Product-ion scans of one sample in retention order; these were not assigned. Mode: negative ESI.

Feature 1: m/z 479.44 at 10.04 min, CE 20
    [479.25,72]
    [461.78,18]
    [459.93,23]
    [458.91,35]
    [439.96,19]
    [438.91,52]
    [418.91,38]
    [405.25,100]
    [387.26,16]
    [378.92,22]
    [375.95,22]
    [372.92,15]
    [351.12,15]
    [337.00,19]
    [334.91,39]
    [331.01,16]
    [314.98,28]
    [306.95,29]

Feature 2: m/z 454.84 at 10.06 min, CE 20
    [454.93,100]
    [434.94,39]
    [414.91,29]
    [394.95,37]
    [390.96,13]
    [386.99,10]
    [374.97,28]
    [355.02,21]
    [350.94,16]
    [335.00,11]
    [330.99,30]
    [329.04,10]
    [314.97,11]
    [310.99,58]
    [308.97,19]
    [305.02,13]
    [298.93,11]
    [290.99,12]

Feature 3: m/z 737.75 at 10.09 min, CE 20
    [737.95,100]
    [698.04,78]
    [677.89,71]
    [591.99,42]
    [577.92,43]
    [573.90,49]
    [553.85,91]
    [534.00,39]
    [513.89,42]
    [512.96,45]
    [504.00,57]
    [491.94,49]
    [489.95,65]
    [457.92,55]
    [447.94,45]
    [443.89,62]
    [416.05,52]
    [384.90,39]

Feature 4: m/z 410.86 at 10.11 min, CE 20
    [410.93,100]
    [390.97,51]
    [371.47,4]
    [370.95,29]
    [350.97,37]
    [347.10,5]
    [342.95,7]
    [331.02,27]
    [327.00,7]
    [323.00,8]
    [310.99,12]
    [308.98,5]
    [306.99,13]
    [305.05,13]
    [303.03,11]
    [267.01,5]
    [246.97,4]
    [199.07,5]

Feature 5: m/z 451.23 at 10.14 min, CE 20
    [450.94,100]
    [430.92,47]
    [410.94,34]
    [405.22,38]
    [390.94,54]
    [387.09,17]
    [371.00,29]
    [350.98,32]
    [346.96,32]
    [344.96,15]
    [330.98,12]
    [327.00,31]
    [325.02,13]
    [322.99,13]
    [307.00,91]
    [304.99,11]
    [299.02,13]
    [287.00,12]

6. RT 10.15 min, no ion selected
    [850.00,100]
    [428.00,100]

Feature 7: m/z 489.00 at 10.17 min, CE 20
    [488.93,100]
    [468.92,34]
    [448.92,28]
    [428.93,33]
    [408.98,26]
    [404.94,9]
    [400.97,9]
    [388.94,13]
    [385.03,9]
    [368.95,12]
    [364.98,13]
    [344.98,14]
    [342.95,8]
    [340.96,9]
    [325.03,12]
    [323.00,8]
    [305.07,8]
    [301.04,12]

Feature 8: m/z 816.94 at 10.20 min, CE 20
    [816.84,100]
    [796.94,40]
    [756.93,58]
    [672.93,24]
    [612.92,26]
    [592.93,50]
    [590.86,22]
    [572.93,52]
    [554.96,26]
    [548.89,22]
    [512.93,27]
    [505.00,21]
    [496.90,23]
    [462.92,31]
    [446.99,27]
    [422.98,21]
    [408.88,35]
    [351.00,29]

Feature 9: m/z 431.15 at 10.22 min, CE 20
    [430.92,100]
    [412.75,8]
    [410.93,49]
    [390.96,33]
    [370.97,30]
    [366.98,7]
    [350.94,27]
    [347.00,16]
    [344.96,7]
    [342.98,8]
    [330.98,13]
    [326.95,21]
    [310.98,7]
    [307.03,18]
    [305.05,6]
    [302.99,12]
    [287.00,7]
    [267.00,10]

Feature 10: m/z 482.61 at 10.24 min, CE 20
    [482.92,100]
    [464.87,11]
    [462.93,31]
    [442.87,25]
    [422.92,35]
    [398.91,11]
    [382.92,19]
    [378.95,16]
    [363.00,18]
    [358.97,45]
    [338.99,47]
    [335.00,13]
    [330.91,11]
    [318.98,46]
    [311.09,18]
    [307.03,11]
    [300.99,13]
    [298.94,29]

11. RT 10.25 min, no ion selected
    [510.12,35]
    [455.21,100]

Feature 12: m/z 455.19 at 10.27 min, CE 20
    [455.35,10]
    [454.94,100]
    [434.90,26]
    [414.93,43]
    [394.97,48]
    [374.99,24]
    [366.99,10]
    [354.96,21]
    [350.98,16]
    [347.01,12]
    [334.95,10]
    [330.97,51]
    [328.95,18]
    [326.98,15]
    [310.96,58]
    [307.01,9]
    [303.04,9]
    [290.98,20]

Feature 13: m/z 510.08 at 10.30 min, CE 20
    [509.97,100]
    [491.75,20]
    [489.95,31]
    [469.92,33]
    [449.95,26]
    [429.87,18]
    [384.07,15]
    [372.11,15]
    [370.01,25]
    [365.97,19]
    [344.00,20]
    [337.05,28]
    [319.94,26]
    [316.06,15]
    [306.06,15]
    [298.00,15]
    [233.06,28]
    [117.06,22]

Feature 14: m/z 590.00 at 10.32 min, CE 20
    [589.96,100]
    [569.92,39]
    [549.91,32]
    [544.11,15]
    [529.95,35]
    [509.96,30]
    [489.93,24]
    [486.05,13]
    [469.96,24]
    [443.97,14]
    [425.93,20]
    [405.93,23]
    [385.97,14]
    [366.10,19]
    [356.97,13]
    [330.04,23]
    [313.08,18]
    [312.05,13]

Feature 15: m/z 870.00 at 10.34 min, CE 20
    [849.86,39]
    [829.90,100]
    [789.92,42]
    [709.89,39]
    [706.99,67]
    [705.92,42]
    [690.00,45]
    [685.84,61]
    [645.85,55]
    [577.91,42]
    [574.88,42]
    [546.21,45]
    [541.95,64]
    [540.03,45]
    [493.94,45]
    [409.05,64]
    [365.30,36]
    [344.00,36]

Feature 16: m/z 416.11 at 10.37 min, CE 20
    [415.95,100]
    [398.02,7]
    [395.94,45]
    [375.95,15]
    [357.86,6]
    [355.97,42]
    [336.00,24]
    [332.03,10]
    [316.01,28]
    [312.01,8]
    [309.97,6]
    [307.99,8]
    [295.92,7]
    [292.10,7]
    [231.95,10]
    [179.02,6]
    [172.10,7]
    [117.15,8]

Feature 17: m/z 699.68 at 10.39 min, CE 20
    [699.90,100]
    [699.36,45]
    [679.86,43]
    [640.01,21]
    [639.86,48]
    [635.74,21]
    [620.01,41]
    [559.88,22]
    [553.98,23]
    [535.95,25]
    [515.97,43]
    [495.92,44]
    [475.93,23]
    [473.96,24]
    [405.97,25]
    [312.27,98]
    [304.94,36]
    [298.94,25]

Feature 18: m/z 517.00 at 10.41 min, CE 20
    [516.92,100]
    [496.94,46]
    [476.94,25]
    [456.92,26]
    [436.91,34]
    [432.95,23]
    [410.93,17]
    [397.00,17]
    [392.91,15]
    [388.95,17]
    [372.97,32]
    [368.96,20]
    [352.98,45]
    [333.01,17]
    [331.06,18]
    [329.03,16]
    [305.00,19]
    [267.04,13]

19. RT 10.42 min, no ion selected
    [489.29,33]
    [430.50,44]
    [408.75,89]
    [404.00,100]

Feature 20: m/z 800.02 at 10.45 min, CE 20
    [800.06,57]
    [799.84,54]
    [759.87,32]
    [739.90,100]
    [719.95,40]
    [699.86,51]
    [679.91,61]
    [651.90,37]
    [615.88,69]
    [595.92,65]
    [593.83,38]
    [555.94,40]
    [527.92,38]
    [453.89,40]
    [445.95,36]
    [422.06,35]
    [309.09,46]
    [297.92,44]

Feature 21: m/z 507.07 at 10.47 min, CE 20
    [507.31,23]
    [506.91,100]
    [486.94,31]
    [466.92,38]
    [446.92,37]
    [426.93,25]
    [406.91,24]
    [403.02,13]
    [386.92,19]
    [382.98,21]
    [380.94,13]
    [366.95,12]
    [363.01,28]
    [358.95,13]
    [342.97,19]
    [323.06,19]
    [316.95,14]
    [302.98,13]

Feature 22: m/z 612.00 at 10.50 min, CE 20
    [611.91,100]
    [591.96,51]
    [571.88,21]
    [551.90,22]
    [531.91,44]
    [511.87,15]
    [487.94,22]
    [471.98,24]
    [451.91,14]
    [447.97,30]
    [427.97,18]
    [388.00,14]
    [383.99,16]
    [381.95,18]
    [355.93,14]
    [354.94,15]
    [306.96,18]
    [305.10,15]

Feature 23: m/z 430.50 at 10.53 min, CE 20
    [412.74,34]
    [410.99,100]
    [390.95,99]
    [384.92,26]
    [371.02,79]
    [363.30,42]
    [350.98,55]
    [347.02,23]
    [343.02,32]
    [330.99,25]
    [326.99,31]
    [325.03,23]
    [323.00,21]
    [306.99,99]
    [305.03,28]
    [303.03,21]
    [170.98,21]
    [119.15,26]

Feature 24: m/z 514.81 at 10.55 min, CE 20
    [514.91,100]
    [494.90,55]
    [474.94,33]
    [454.96,42]
    [434.93,34]
    [414.93,28]
    [390.96,39]
    [371.00,47]
    [366.96,25]
    [350.95,64]
    [340.99,15]
    [331.00,54]
    [326.96,17]
    [323.02,30]
    [311.00,25]
    [307.04,23]
    [305.01,25]
    [303.02,25]

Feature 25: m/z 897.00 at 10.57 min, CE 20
    [896.88,46]
    [876.76,41]
    [856.88,100]
    [816.85,39]
    [756.88,39]
    [736.83,41]
    [712.88,39]
    [710.98,41]
    [690.96,41]
    [632.88,37]
    [618.87,41]
    [604.86,42]
    [566.91,36]
    [524.89,34]
    [470.90,37]
    [386.91,47]
    [383.05,51]
    [317.03,39]

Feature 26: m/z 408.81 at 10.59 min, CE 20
    [409.20,45]
    [408.95,100]
    [390.90,7]
    [388.93,37]
    [368.97,44]
    [360.96,5]
    [349.01,35]
    [341.00,14]
    [329.00,42]
    [324.94,7]
    [320.94,14]
    [309.27,10]
    [308.98,9]
    [304.97,28]
    [303.00,8]
    [300.98,11]
    [264.99,8]
    [233.00,8]

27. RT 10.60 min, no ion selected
    [899.00,55]
    [477.00,24]
    [446.20,100]
    [428.00,36]

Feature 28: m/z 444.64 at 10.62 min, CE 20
    [444.94,100]
    [426.90,15]
    [425.38,16]
    [424.97,60]
    [404.97,47]
    [384.95,61]
    [380.91,32]
    [364.98,35]
    [357.05,18]
    [340.98,69]
    [336.96,40]
    [326.00,25]
    [324.98,38]
    [323.04,14]
    [320.99,32]
    [318.96,15]
    [300.98,44]
    [280.96,28]

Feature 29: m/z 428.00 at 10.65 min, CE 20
    [427.94,100]
    [408.01,38]
    [399.99,7]
    [387.93,29]
    [367.93,28]
    [364.00,14]
    [348.04,23]
    [341.96,7]
    [339.99,18]
    [327.95,15]
    [320.01,11]
    [303.99,11]
    [283.95,9]
    [191.03,12]
    [183.05,7]
    [171.04,23]
    [169.02,9]
    [143.08,13]

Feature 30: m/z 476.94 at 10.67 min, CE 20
    [477.29,17]
    [476.92,100]
    [456.93,48]
    [436.94,55]
    [416.93,35]
    [412.92,19]
    [396.95,60]
    [376.97,15]
    [373.00,26]
    [368.95,14]
    [356.90,17]
    [353.03,29]
    [350.97,21]
    [333.03,32]
    [328.98,15]
    [312.99,20]
    [307.00,22]
    [292.95,15]

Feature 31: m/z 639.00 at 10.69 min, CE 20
    [638.93,100]
    [618.89,47]
    [578.86,30]
    [574.95,23]
    [558.89,26]
    [538.87,34]
    [492.84,21]
    [478.92,22]
    [474.91,25]
    [454.95,25]
    [450.95,17]
    [435.04,41]
    [432.95,20]
    [426.93,18]
    [418.94,19]
    [410.96,21]
    [375.01,31]
    [370.95,17]

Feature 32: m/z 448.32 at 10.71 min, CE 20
    [447.97,100]
    [428.86,23]
    [427.95,37]
    [408.99,27]
    [407.94,35]
    [402.05,17]
    [388.94,16]
    [387.92,13]
    [367.99,15]
    [360.06,12]
    [347.95,17]
    [344.97,16]
    [343.96,12]
    [334.99,12]
    [327.00,31]
    [323.94,16]
    [320.07,21]
    [304.95,26]

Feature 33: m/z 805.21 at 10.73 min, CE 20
    [786.90,33]
    [745.40,88]
    [637.01,100]
    [622.97,46]
    [620.93,54]
    [602.86,47]
    [592.85,47]
    [578.91,47]
    [576.88,58]
    [572.98,37]
    [567.00,53]
    [560.90,54]
    [514.94,42]
    [504.90,53]
    [428.94,47]
    [371.08,40]
    [355.03,35]
    [311.12,49]

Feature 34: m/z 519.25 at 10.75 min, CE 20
    [518.93,100]
    [498.95,58]
    [478.97,28]
    [473.24,33]
    [458.92,35]
    [438.91,18]
    [418.95,28]
    [414.96,23]
    [398.93,20]
    [394.97,36]
    [374.95,42]
    [354.99,78]
    [335.00,83]
    [328.99,23]
    [327.04,19]
    [316.99,16]
    [314.99,31]
    [306.98,29]

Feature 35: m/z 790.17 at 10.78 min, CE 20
    [790.50,49]
    [789.89,47]
    [769.90,37]
    [749.97,43]
    [730.45,49]
    [729.89,47]
    [643.85,100]
    [630.00,55]
    [609.85,47]
    [498.05,41]
    [497.08,41]
    [492.34,43]
    [474.10,35]
    [439.21,39]
    [418.93,39]
    [417.12,49]
    [372.10,71]
    [336.95,39]

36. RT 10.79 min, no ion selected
    [542.50,100]

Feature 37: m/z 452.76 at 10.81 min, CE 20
    [452.93,100]
    [432.90,30]
    [412.91,42]
    [407.21,33]
    [392.95,42]
    [385.01,9]
    [372.95,27]
    [364.95,15]
    [353.01,27]
    [349.27,9]
    [349.02,9]
    [347.03,15]
    [333.01,12]
    [328.98,24]
    [316.98,10]
    [308.99,16]
    [305.06,12]
    [300.98,16]

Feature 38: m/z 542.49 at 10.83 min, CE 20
    [522.94,100]
    [502.86,71]
    [482.90,46]
    [462.94,66]
    [442.96,38]
    [438.95,35]
    [422.95,59]
    [418.93,44]
    [398.95,51]
    [378.96,68]
    [358.97,59]
    [355.01,34]
    [353.00,31]
    [339.03,42]
    [335.06,35]
    [331.02,35]
    [319.01,29]
    [311.04,37]

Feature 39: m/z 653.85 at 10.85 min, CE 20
    [654.03,100]
    [635.85,32]
    [633.90,35]
    [594.14,39]
    [573.90,40]
    [513.89,33]
    [469.95,26]
    [453.88,23]
    [445.89,23]
    [380.90,40]
    [356.96,28]
    [337.02,30]
    [336.00,23]
    [326.05,23]
    [312.28,29]
    [311.10,23]
    [306.05,24]
    [282.26,28]

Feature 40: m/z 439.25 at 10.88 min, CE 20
    [438.94,100]
    [418.95,33]
    [398.96,44]
    [390.91,7]
    [378.98,35]
    [375.01,6]
    [358.97,26]
    [355.00,8]
    [352.99,6]
    [338.97,11]
    [334.96,5]
    [332.97,11]
    [319.09,10]
    [314.99,17]
    [312.99,9]
    [303.01,8]
    [301.08,6]
    [294.99,7]

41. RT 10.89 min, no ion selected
    [665.50,100]
    [500.50,6]
    [496.00,29]
    [455.85,16]
    [406.50,6]

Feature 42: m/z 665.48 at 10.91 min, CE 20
    [665.85,89]
    [665.46,49]
    [626.20,45]
    [545.90,40]
    [544.86,23]
    [501.82,25]
    [484.96,57]
    [481.96,58]
    [480.98,42]
    [460.91,30]
    [426.05,40]
    [419.04,28]
    [417.02,72]
    [392.29,30]
    [368.98,36]
    [325.12,23]
    [315.02,23]
    [283.27,100]

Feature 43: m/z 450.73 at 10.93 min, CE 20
    [450.91,100]
    [430.93,36]
    [410.92,35]
    [390.94,56]
    [382.89,10]
    [370.95,28]
    [362.99,16]
    [351.00,21]
    [347.05,15]
    [330.94,12]
    [326.98,36]
    [323.00,19]
    [314.94,16]
    [310.94,16]
    [306.99,70]
    [303.01,11]
    [287.00,14]
    [267.03,12]

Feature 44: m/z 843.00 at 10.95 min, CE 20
    [842.93,100]
    [822.84,63]
    [802.84,37]
    [658.90,40]
    [631.80,33]
    [618.90,55]
    [612.87,33]
    [598.94,62]
    [586.96,33]
    [578.92,45]
    [556.96,42]
    [514.90,38]
    [508.89,36]
    [489.02,43]
    [462.94,38]
    [430.91,31]
    [424.91,30]
    [414.85,30]

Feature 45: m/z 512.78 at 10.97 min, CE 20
    [512.92,100]
    [492.93,54]
    [472.89,38]
    [452.91,30]
    [432.90,33]
    [412.92,33]
    [408.96,19]
    [392.96,17]
    [388.94,18]
    [368.96,26]
    [366.96,26]
    [349.00,27]
    [341.38,19]
    [330.97,17]
    [328.96,27]
    [324.95,18]
    [309.03,22]
    [302.94,25]

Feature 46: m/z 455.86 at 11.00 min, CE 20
    [455.95,100]
    [435.92,29]
    [415.95,24]
    [410.19,6]
    [395.93,20]
    [392.05,10]
    [375.95,19]
    [371.95,8]
    [369.99,6]
    [368.11,6]
    [355.95,15]
    [336.01,12]
    [332.04,22]
    [327.95,7]
    [316.02,14]
    [312.03,17]
    [308.01,7]
    [171.04,5]

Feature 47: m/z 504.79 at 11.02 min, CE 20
    [504.94,100]
    [484.91,43]
    [464.90,30]
    [460.96,11]
    [444.95,30]
    [436.92,21]
    [427.03,13]
    [424.92,26]
    [414.93,11]
    [404.95,15]
    [400.90,15]
    [380.96,36]
    [360.97,33]
    [356.95,14]
    [354.98,13]
    [340.95,64]
    [321.03,12]
    [303.04,12]

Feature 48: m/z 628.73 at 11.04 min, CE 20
    [628.89,100]
    [608.91,38]
    [588.91,46]
    [568.91,33]
    [548.90,32]
    [528.93,28]
    [508.95,26]
    [504.95,24]
    [484.92,30]
    [464.94,29]
    [444.94,37]
    [424.92,41]
    [416.91,17]
    [404.95,37]
    [384.98,20]
    [365.01,18]
    [356.96,23]
    [303.08,17]

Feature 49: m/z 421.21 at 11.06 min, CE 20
    [421.50,7]
    [420.97,100]
    [400.95,37]
    [380.95,49]
    [374.79,7]
    [372.90,6]
    [360.95,33]
    [356.99,18]
    [354.93,8]
    [352.92,20]
    [340.96,43]
    [337.01,9]
    [334.98,7]
    [321.03,18]
    [317.02,21]
    [315.06,17]
    [292.96,6]
    [277.01,6]

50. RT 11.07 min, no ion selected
    [737.54,100]
    [657.00,70]
    [608.50,5]
    [554.00,9]
    [459.14,84]
    [416.00,9]

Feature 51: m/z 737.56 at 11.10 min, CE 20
    [737.93,79]
    [677.90,100]
    [657.90,54]
    [617.86,46]
    [611.95,27]
    [573.94,56]
    [524.87,27]
    [512.90,32]
    [473.09,27]
    [464.99,30]
    [446.95,58]
    [442.95,27]
    [420.95,44]
    [379.06,41]
    [376.00,36]
    [301.40,45]
    [283.25,59]
    [282.24,26]

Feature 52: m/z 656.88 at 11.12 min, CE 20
    [656.92,100]
    [636.89,46]
    [616.91,34]
    [596.89,24]
    [576.88,25]
    [556.92,24]
    [536.86,20]
    [512.92,23]
    [492.93,31]
    [472.90,40]
    [452.91,33]
    [432.99,35]
    [426.93,22]
    [412.97,26]
    [408.92,43]
    [392.95,22]
    [373.05,20]
    [366.99,22]

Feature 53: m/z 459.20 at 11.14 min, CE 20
    [459.25,20]
    [458.95,100]
    [440.89,8]
    [438.90,58]
    [418.94,36]
    [414.97,10]
    [398.94,30]
    [378.98,37]
    [375.00,13]
    [358.98,26]
    [354.97,22]
    [352.92,16]
    [350.97,19]
    [334.96,35]
    [330.99,11]
    [314.94,14]
    [313.03,8]
    [308.98,7]

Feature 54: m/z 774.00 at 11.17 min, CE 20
    [773.88,40]
    [714.38,100]
    [683.95,9]
    [653.85,16]
    [647.85,9]
    [573.85,21]
    [559.93,12]
    [509.88,18]
    [478.18,24]
    [470.91,8]
    [418.35,21]
    [404.01,12]
    [356.05,9]
    [355.00,22]
    [335.96,8]
    [281.22,14]
    [253.25,62]
    [227.24,11]

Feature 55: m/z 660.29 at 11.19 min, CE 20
    [659.91,100]
    [596.85,28]
    [580.92,28]
    [552.85,24]
    [520.04,29]
    [516.05,24]
    [510.93,27]
    [476.98,28]
    [475.90,26]
    [473.20,48]
    [457.00,28]
    [382.93,35]
    [362.93,35]
    [346.92,35]
    [342.96,29]
    [322.95,77]
    [316.94,33]
    [303.01,37]

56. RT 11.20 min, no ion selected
    [665.71,50]
    [427.50,33]
    [406.29,100]

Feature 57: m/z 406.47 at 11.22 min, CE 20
    [388.97,21]
    [386.95,98]
    [366.96,100]
    [346.98,69]
    [343.06,12]
    [327.03,31]
    [323.16,19]
    [318.99,17]
    [317.02,12]
    [310.97,16]
    [306.97,33]
    [302.99,16]
    [298.95,19]
    [292.96,16]
    [283.09,19]
    [274.83,16]
    [221.05,11]
    [155.11,19]

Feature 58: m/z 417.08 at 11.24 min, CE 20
    [416.97,100]
    [396.94,37]
    [376.98,31]
    [356.96,43]
    [353.01,7]
    [348.92,7]
    [337.01,18]
    [332.96,12]
    [329.06,17]
    [317.35,9]
    [317.01,17]
    [311.00,9]
    [309.00,10]
    [306.98,7]
    [292.96,11]
    [273.00,20]
    [268.93,11]
    [206.99,8]

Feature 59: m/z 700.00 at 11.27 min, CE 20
    [700.39,76]
    [699.91,100]
    [679.89,52]
    [659.91,49]
    [639.96,38]
    [599.91,30]
    [579.99,31]
    [559.90,24]
    [535.96,40]
    [520.13,25]
    [515.97,32]
    [499.94,31]
    [495.90,24]
    [455.95,27]
    [438.01,29]
    [427.15,34]
    [407.96,29]
    [312.20,22]

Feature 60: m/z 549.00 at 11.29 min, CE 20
    [548.92,100]
    [528.92,45]
    [508.90,43]
    [488.95,45]
    [468.90,19]
    [448.89,38]
    [429.17,24]
    [424.90,40]
    [422.90,16]
    [408.92,19]
    [404.95,40]
    [402.95,22]
    [384.96,31]
    [364.98,26]
    [345.01,15]
    [342.96,35]
    [316.96,20]
    [298.95,17]

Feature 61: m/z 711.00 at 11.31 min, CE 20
    [710.90,100]
    [690.89,34]
    [650.86,24]
    [618.55,26]
    [610.84,23]
    [590.91,26]
    [566.90,28]
    [526.95,43]
    [524.96,32]
    [507.15,29]
    [486.91,37]
    [466.93,32]
    [460.95,25]
    [456.85,24]
    [434.90,26]
    [409.04,23]
    [403.23,23]
    [299.08,27]

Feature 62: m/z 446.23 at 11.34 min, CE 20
    [445.96,100]
    [425.97,41]
    [405.95,31]
    [385.97,21]
    [365.95,10]
    [364.88,12]
    [342.02,27]
    [340.10,22]
    [326.02,15]
    [322.05,16]
    [306.00,11]
    [301.96,14]
    [212.98,14]
    [209.01,22]
    [193.05,11]
    [189.07,15]
    [181.02,15]
    [169.05,29]

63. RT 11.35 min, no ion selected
    [456.00,100]
    [436.00,89]
    [403.50,67]

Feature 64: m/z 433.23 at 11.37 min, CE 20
    [432.96,100]
    [414.93,11]
    [412.88,46]
    [392.92,31]
    [372.96,55]
    [367.00,11]
    [364.98,12]
    [352.94,19]
    [348.99,16]
    [333.06,21]
    [328.99,24]
    [313.00,16]
    [309.02,26]
    [303.03,11]
    [268.98,13]
    [214.15,95]
    [172.10,61]
    [156.08,11]

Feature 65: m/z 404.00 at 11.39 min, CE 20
    [403.95,100]
    [384.23,7]
    [383.94,39]
    [376.03,8]
    [364.09,8]
    [363.91,20]
    [359.05,16]
    [343.97,66]
    [323.97,32]
    [320.17,32]
    [317.99,16]
    [317.83,13]
    [316.03,58]
    [300.05,11]
    [230.98,14]
    [217.99,5]
    [216.03,7]
    [147.06,24]

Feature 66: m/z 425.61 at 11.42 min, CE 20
    [425.94,100]
    [425.27,33]
    [405.93,34]
    [385.98,29]
    [365.96,22]
    [361.96,9]
    [357.92,8]
    [353.84,8]
    [345.99,22]
    [337.98,13]
    [326.10,11]
    [320.01,7]
    [315.99,9]
    [314.04,7]
    [312.00,13]
    [302.06,10]
    [256.05,7]
    [172.14,7]

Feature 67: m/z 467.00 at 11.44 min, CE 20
    [466.89,100]
    [446.94,41]
    [426.94,22]
    [406.92,27]
    [386.95,28]
    [383.00,9]
    [367.00,18]
    [362.96,20]
    [361.00,13]
    [346.97,18]
    [343.00,25]
    [340.98,12]
    [339.00,16]
    [322.95,40]
    [318.96,21]
    [303.06,30]
    [300.97,12]
    [299.02,11]

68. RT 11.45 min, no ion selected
    [886.21,17]
    [737.32,100]
    [456.78,18]
    [414.60,6]

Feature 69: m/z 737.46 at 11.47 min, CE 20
    [737.36,7]
    [676.89,5]
    [572.85,7]
    [512.94,5]
    [452.89,4]
    [386.91,7]
    [283.70,9]
    [283.27,100]
    [282.26,53]
    [267.34,4]

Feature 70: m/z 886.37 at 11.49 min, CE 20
    [886.35,100]
    [602.21,3]
    [601.21,1]
    [600.24,5]
    [599.23,7]
    [582.22,15]
    [581.22,12]
    [440.18,4]
    [420.75,1]
    [420.20,35]
    [419.21,30]
    [315.05,3]
    [304.22,17]
    [303.90,2]
    [303.24,15]
    [298.04,2]
    [297.19,3]
    [283.19,1]

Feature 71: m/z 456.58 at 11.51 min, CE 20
    [456.94,100]
    [456.29,11]
    [436.94,43]
    [416.91,41]
    [396.95,32]
    [392.94,8]
    [377.05,36]
    [357.04,12]
    [352.92,15]
    [344.87,10]
    [336.98,13]
    [333.03,36]
    [331.10,12]
    [311.04,10]
    [309.00,14]
    [305.00,8]
    [301.02,10]
    [292.95,8]

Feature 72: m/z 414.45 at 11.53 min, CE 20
    [414.19,14]
    [396.95,12]
    [394.97,100]
    [374.95,57]
    [367.04,12]
    [354.96,76]
    [334.95,82]
    [331.01,25]
    [329.00,24]
    [326.95,28]
    [315.03,27]
    [310.96,29]
    [307.00,29]
    [295.02,13]
    [290.97,14]
    [270.98,12]
    [251.00,14]
    [199.14,12]

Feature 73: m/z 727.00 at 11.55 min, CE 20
    [726.93,100]
    [706.86,46]
    [686.92,39]
    [666.92,55]
    [626.92,46]
    [606.94,56]
    [603.00,42]
    [586.90,45]
    [562.95,52]
    [526.90,32]
    [522.95,33]
    [512.99,31]
    [482.92,31]
    [478.98,30]
    [440.94,31]
    [408.98,32]
    [383.00,30]
    [333.09,29]

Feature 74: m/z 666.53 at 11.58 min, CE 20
    [666.89,100]
    [666.33,28]
    [646.95,29]
    [626.90,19]
    [606.92,35]
    [586.90,40]
    [566.89,20]
    [546.91,28]
    [542.89,24]
    [502.86,21]
    [486.95,16]
    [482.90,19]
    [463.04,15]
    [442.94,27]
    [428.94,16]
    [420.95,25]
    [400.94,23]
    [323.15,19]

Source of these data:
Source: Mus musculus
MS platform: ABI Sciex 5500 QTrap
Study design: Lipidomics of mouse embryonic lenses at E18.5 comparing Gpx4 knockout with wild type to test how GPX4 loss affects phospholipids and oxidized phospholipids. Four pooled lens samples per genotype were each acquired with three scan types.
Preparation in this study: Lens homogenized in PBS, chloroform/methanol extraction with NaCl phase separation, dried organic phase reconstituted in chloroform/methanol; reversed-phase C18 LC, negative mode on ABI Sciex 5500 QTrap (EMS with IDA, precursor scans).
Time: embryonic day 18.5
Method: precursor scan 283, negative mode, C18
Material: embryonic eye lens
Genotype: Gpx4 knockout
Study: Deficiency in glutathione peroxidase 4 (GPX4) results in abnormal lens development and newborn cataract
Accession: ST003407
